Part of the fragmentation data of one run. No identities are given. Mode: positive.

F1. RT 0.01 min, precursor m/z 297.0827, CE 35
<mz_values>73.0468 91.0574 209.0119 223.0279 225.0435 227.0228 229.0021 248.9890 265.0205 266.9998 281.0518 283.0311 285.0101</mz_values>
<intensity_values>30 22 3 3 25 5 5 3 23 80 100 83 2</intensity_values>

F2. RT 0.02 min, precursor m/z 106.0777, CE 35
<mz_values>65.0387 91.0545 106.0780</mz_values>
<intensity_values>7 100 8</intensity_values>

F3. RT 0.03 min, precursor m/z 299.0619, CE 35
<mz_values>73.0469 91.0573 92.0607 103.9272 107.9196 244.7906 266.7227 268.0002 269.9971 275.9342 279.7230 282.0513 284.0311 284.0479 285.0284 286.0286</mz_values>
<intensity_values>25 33 10 9 10 10 11 52 65 12 9 21 69 14 10 100</intensity_values>

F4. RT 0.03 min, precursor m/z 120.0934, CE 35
<mz_values>79.0540 91.0539 105.0698 120.0933</mz_values>
<intensity_values>4 3 100 14</intensity_values>

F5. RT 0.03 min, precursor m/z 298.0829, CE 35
<mz_values>170.9804 195.1273 270.1222 286.7924</mz_values>
<intensity_values>86 100 78 78</intensity_values>

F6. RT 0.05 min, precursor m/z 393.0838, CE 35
<mz_values>75.0751 86.9605 203.1349 216.7991 218.0419 223.0636 387.7338 393.0842</mz_values>
<intensity_values>20 16 17 20 18 89 20 100</intensity_values>

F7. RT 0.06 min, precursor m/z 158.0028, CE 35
<mz_values>54.9468 55.0541 60.9863 63.0020 70.9417 78.9969 88.9522 97.0075 106.9918 111.9682 112.0757 125.0025 129.9789 139.9631 158.0029</mz_values>
<intensity_values>7 2 9 3 6 57 4 100 89 27 2 66 4 3 3</intensity_values>

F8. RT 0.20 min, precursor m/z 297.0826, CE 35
<mz_values>73.0468 91.0573 209.0120 223.0280 225.0434 227.0226 229.0018 248.9889 265.0204 266.9997 268.9790 281.0517 283.0310 285.0107</mz_values>
<intensity_values>33 24 4 3 28 4 4 4 23 79 2 100 88 2</intensity_values>

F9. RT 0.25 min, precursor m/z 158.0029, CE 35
<mz_values>54.9469 55.0542 58.0651 60.0444 60.9864 63.0021 67.0542 69.0698 70.0651 70.9418 72.0444 78.9970 84.0444 87.0441 88.9524 95.0856 97.0076 98.0601 99.0440 106.9920 111.9684 112.0757 116.9474 116.9662 125.0027 129.9790 139.9633 158.0027</mz_values>
<intensity_values>13 4 2 3 10 4 3 4 3 11 3 56 4 3 7 2 100 4 2 90 47 8 2 3 62 6 3 3</intensity_values>

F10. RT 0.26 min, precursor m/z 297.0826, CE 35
<mz_values>73.0467 91.0573 209.0118 223.0274 225.0433 227.0225 229.0018 248.9893 265.0202 266.9995 281.0515 283.0308 285.0101</mz_values>
<intensity_values>28 23 4 3 24 6 5 2 22 79 100 85 2</intensity_values>

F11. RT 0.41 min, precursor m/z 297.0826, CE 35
<mz_values>73.0468 91.0574 223.0275 225.0432 227.0225 229.0018 265.0200 266.9994 281.0512 283.0306 285.0099</mz_values>
<intensity_values>31 29 3 30 7 7 12 82 50 100 3</intensity_values>

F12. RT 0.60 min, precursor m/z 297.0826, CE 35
<mz_values>73.0466 91.0572 209.0115 223.0276 225.0430 227.0222 229.0016 248.9884 265.0200 266.9992 281.0513 283.0305 285.0099</mz_values>
<intensity_values>38 24 5 4 28 6 6 4 26 92 100 92 3</intensity_values>

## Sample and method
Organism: Homo sapiens
Acquired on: Thermo Orbitrap Fusion Lumos Tribrid
Clinical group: leukemia
Method: reversed-phase positive mode
Material: pre-infusion CD19 CAR-T cells
This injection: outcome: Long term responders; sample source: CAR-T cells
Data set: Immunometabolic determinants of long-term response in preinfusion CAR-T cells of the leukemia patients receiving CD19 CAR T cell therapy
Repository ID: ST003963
